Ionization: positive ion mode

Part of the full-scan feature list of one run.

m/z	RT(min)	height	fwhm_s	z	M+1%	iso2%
494.474	16.25	2.9e1	4	-	-	-
569.581	16.25	2.8e1	14	-	-	-
537.531	16.25	2.7e1	5	-	-	-
677.688	16.25	2.2e1	11	-	-	-
660.641	16.26	3.9e1	3	-	-	-
644.616	16.26	3.8e1	22	-	-	-
652.679	16.26	3.5e1	9	-	-	-
508.486	16.26	2.9e1	8	-	-	-
520.495	16.26	2.4e1	3	-	-	-
715.198	16.26	1.9e1	6	-	-	-
636.651	16.27	4.9e1	6	-	-	-
628.574	16.27	4.6e1	8	-	-	-
605.592	16.27	3.7e1	8	-	-	-
680.692	16.27	3.5e1	4	-	-	-
603.555	16.27	3.2e1	4	-	-	-
672.646	16.27	2.4e1	5	-	-	-
492.459	16.27	1.6e1	6	-	-	-
542.453	16.27	1.2e1	4	-	-	-
497.487	16.27	1.1e1	3	-	-	-
576.558	16.28	4.9e1	10	-	-	-
630.600	16.28	4.9e1	9	1	51	-
536.519	16.28	4.7e1	6	-	-	-
184.992	16.28	3.9e1	3	-	-	-
626.598	16.28	2.7e1	4	-	-	-
445.328	16.28	2.5e1	8	-	-	-
532.488	16.28	1.9e1	5	-	-	-
601.545	16.28	1.9e1	3	-	-	-
585.522	16.28	1.7e1	3	-	-	-
105.959	16.28	1.3e1	10	-	-	-
562.540	16.29	4.7e1	12	-	-	-
638.652	16.29	4.4e1	5	-	-	-
686.643	16.29	3.0e1	3	-	-	-
182.970	16.29	2.4e1	6	-	-	-
499.511	16.29	1.2e1	4	-	-	-
284.294	16.29	1.0e1	4	-	-	-
536.527	16.30	4.5e1	13	-	-	-
406.338	16.30	3.9e1	7	-	-	-
512.520	16.30	3.3e1	4	-	-	-
357.269	16.30	3.1e1	16	-	-	-
702.699	16.30	3.1e1	4	-	-	-
611.630	16.30	2.8e1	6	-	-	-
141.001	16.30	2.8e1	3	-	-	-
586.520	16.30	2.3e1	4	-	-	-
542.571	16.30	2.3e1	6	-	-	-
112.086	16.30	2.2e1	5	-	-	-
667.608	16.30	1.6e1	4	-	-	-
678.692	16.30	3.5e1	9	-	-	-
658.623	16.30	3.4e1	8	-	-	-
642.595	16.30	2.7e1	5	-	-	-
696.680	16.30	2.6e1	4	-	-	-
544.485	16.30	2.2e1	3	-	-	-
533.373	16.30	1.9e1	3	-	-	-
472.491	16.30	1.1e1	12	-	-	-
796.552	16.30	1.0e1	7	-	-	-
565.550	16.31	3.7e1	10	-	-	-
273.176	16.31	2.4e1	4	-	-	-
523.509	16.31	2.0e1	6	-	-	-
558.497	16.31	2.0e1	6	-	-	-
504.456	16.31	1.6e1	3	-	-	-
751.538	16.31	1.6e1	4	-	-	-
609.612	16.32	4.0e1	8	-	-	-
602.563	16.32	3.6e1	10	-	-	-
658.635	16.32	3.2e1	5	-	-	-
401.299	16.32	2.9e1	4	-	-	-
496.477	16.32	2.9e1	5	-	-	-
663.482	16.32	1.9e1	5	-	-	-
497.497	16.32	1.6e1	3	-	-	-
927.245	16.32	1.5e1	4	-	-	-
758.575	16.32	1.3e1	3	-	-	-
621.615	16.33	4.3e1	10	-	-	-
560.515	16.33	3.5e1	5	-	-	-
647.627	16.33	3.2e1	3	-	-	-
217.108	16.33	2.5e1	7	-	-	-
313.244	16.33	1.9e1	5	-	-	-
679.463	16.33	1.9e1	7	-	-	-
667.709	16.33	1.8e1	7	-	-	-
589.545	16.34	3.2e1	10	-	-	-
103.962	16.34	2.0e1	10	-	-	-
529.425	16.34	1.5e1	3	-	-	-
171.156	16.34	1.3e1	9	-	-	-
170.104	16.34	1.2e1	4	-	-	-
284.919	16.34	1.0e1	4	-	-	-
610.628	16.35	4.5e1	3	-	-	-
567.575	16.35	3.7e1	2	-	-	-
553.553	16.35	3.3e1	12	-	-	-
628.585	16.35	3.3e1	6	-	-	-
633.622	16.35	3.1e1	5	-	-	-
672.652	16.35	3.0e1	9	-	-	-
413.279	16.35	2.5e1	4	-	-	-
339.351	16.35	1.9e1	3	-	-	-
145.960	16.35	1.8e1	6	-	-	-
705.714	16.35	1.4e1	3	-	-	-
636.649	16.35	4.7e1	15	-	-	-
537.519	16.35	3.5e1	4	-	-	-
623.636	16.35	2.9e1	5	-	-	-
663.670	16.35	2.1e1	5	-	-	-
637.411	16.35	1.4e1	6	-	-	-
384.360	16.35	1.4e1	7	-	-	-
744.726	16.35	1.4e1	6	-	-	-
635.625	16.36	3.8e1	10	-	-	-
526.533	16.36	3.7e1	13	1	41	-
561.512	16.36	2.5e1	7	-	-	-
597.620	16.36	2.1e1	5	-	-	-
273.166	16.36	1.6e1	4	-	-	-
543.458	16.36	1.5e1	5	-	-	-
626.553	16.36	1.5e1	5	-	-	-
170.098	16.36	1.2e1	5	-	-	-
709.539	16.36	1.2e1	2	-	-	-
616.580	16.37	4.6e1	15	-	-	-
184.992	16.37	4.0e1	13	-	-	-
141.001	16.37	3.0e1	7	-	-	-
103.958	16.37	3.0e1	6	-	-	-
684.648	16.37	3.0e1	5	-	-	-
546.501	16.37	2.5e1	5	-	-	-
443.345	16.37	2.3e1	5	-	-	-
734.733	16.37	1.9e1	4	-	-	-
715.202	16.37	1.3e1	5	-	-	-
624.650	16.38	3.7e1	5	-	-	-
660.648	16.38	3.3e1	8	-	-	-
674.648	16.38	3.2e1	5	-	-	-
629.578	16.38	2.5e1	7	-	-	-
673.633	16.38	2.2e1	5	-	-	-
500.518	16.38	1.3e1	5	-	-	-
407.336	16.38	1.3e1	5	-	-	-
335.287	16.38	1.3e1	5	-	-	-
142.097	16.38	1.0e1	7	-	-	-
617.580	16.39	3.8e1	12	-	-	-
666.683	16.39	3.5e1	6	-	-	-
661.630	16.39	3.1e1	4	-	-	-
522.509	16.39	2.8e1	7	-	-	-
601.541	16.39	2.3e1	4	-	-	-
583.611	16.39	1.9e1	3	-	-	-
595.602	16.40	3.7e1	12	-	-	-
651.665	16.40	2.9e1	4	-	-	-
484.389	16.40	2.3e1	5	-	-	-
473.354	16.40	2.0e1	3	-	-	-
506.470	16.40	2.0e1	2	-	-	-
136.022	16.40	1.7e1	4	-	-	-
493.453	16.40	1.0e1	8	-	-	-
579.564	16.41	4.9e1	20	-	-	-
540.552	16.41	4.4e1	6	-	-	-
536.520	16.41	4.4e1	19	-	-	-
577.546	16.41	3.6e1	2	-	-	-
631.591	16.41	3.0e1	7	-	-	-
556.586	16.41	2.5e1	6	-	-	-
525.529	16.41	2.2e1	6	-	-	-
509.482	16.41	2.0e1	6	-	-	-
747.582	16.41	1.9e1	4	-	-	-
498.509	16.41	1.9e1	3	-	-	-
528.540	16.41	1.7e1	4	-	-	-
186.988	16.41	1.6e1	3	-	-	-
929.235	16.41	1.1e1	7	-	-	-
401.290	16.41	3.1e1	2	-	-	-
535.500	16.41	2.6e1	3	-	-	-
570.484	16.41	2.4e1	4	-	-	-
223.989	16.41	1.8e1	6	-	-	-
284.303	16.41	1.6e1	4	-	-	-
415.310	16.41	1.4e1	2	-	-	-
664.677	16.42	4.5e1	4	-	-	-
538.544	16.42	4.1e1	3	-	-	-
313.239	16.42	3.1e1	5	-	-	-
385.303	16.42	2.8e1	8	-	-	-
112.090	16.42	2.2e1	6	-	-	-
584.608	16.42	2.0e1	4	-	-	-
702.691	16.42	2.0e1	5	-	-	-
756.550	16.42	1.7e1	4	-	-	-
136.026	16.42	1.6e1	10	-	-	-
223.994	16.42	1.2e1	5	-	-	-
124.090	16.42	1.1e1	7	-	-	-
105.955	16.42	9.8e0	4	-	-	-
610.622	16.43	4.9e1	9	-	-	-
605.584	16.43	4.4e1	6	-	-	-
399.307	16.43	2.2e1	4	-	-	-
643.598	16.43	2.1e1	3	-	-	-
545.481	16.43	2.0e1	4	-	-	-
927.255	16.43	1.4e1	4	-	-	-
531.478	16.43	1.4e1	5	-	-	-
149.025	16.43	1.3e1	8	-	-	-
603.565	16.44	3.5e1	6	-	-	-
586.527	16.44	3.2e1	6	-	-	-
542.562	16.44	2.9e1	5	-	-	-
585.499	16.44	2.1e1	7	-	-	-
669.605	16.44	1.9e1	4	-	-	-
653.676	16.44	1.7e1	5	-	-	-
763.510	16.44	1.6e1	4	-	-	-
506.478	16.44	1.6e1	4	-	-	-
588.553	16.45	3.5e1	7	-	-	-
357.260	16.45	3.1e1	5	-	-	-
539.531	16.45	2.6e1	4	-	-	-
441.362	16.45	2.3e1	5	-	-	-
523.510	16.45	2.1e1	5	-	-	-
668.610	16.45	2.0e1	5	-	-	-
339.348	16.45	1.7e1	9	-	-	-
702.543	16.45	1.6e1	3	-	-	-
507.469	16.45	1.2e1	4	-	-	-
410.359	16.45	9.1e0	3	-	-	-
540.544	16.46	3.2e1	5	-	-	-
496.488	16.46	2.8e1	8	-	-	-
445.321	16.46	2.5e1	7	-	-	-
147.936	16.46	1.4e1	13	-	-	-
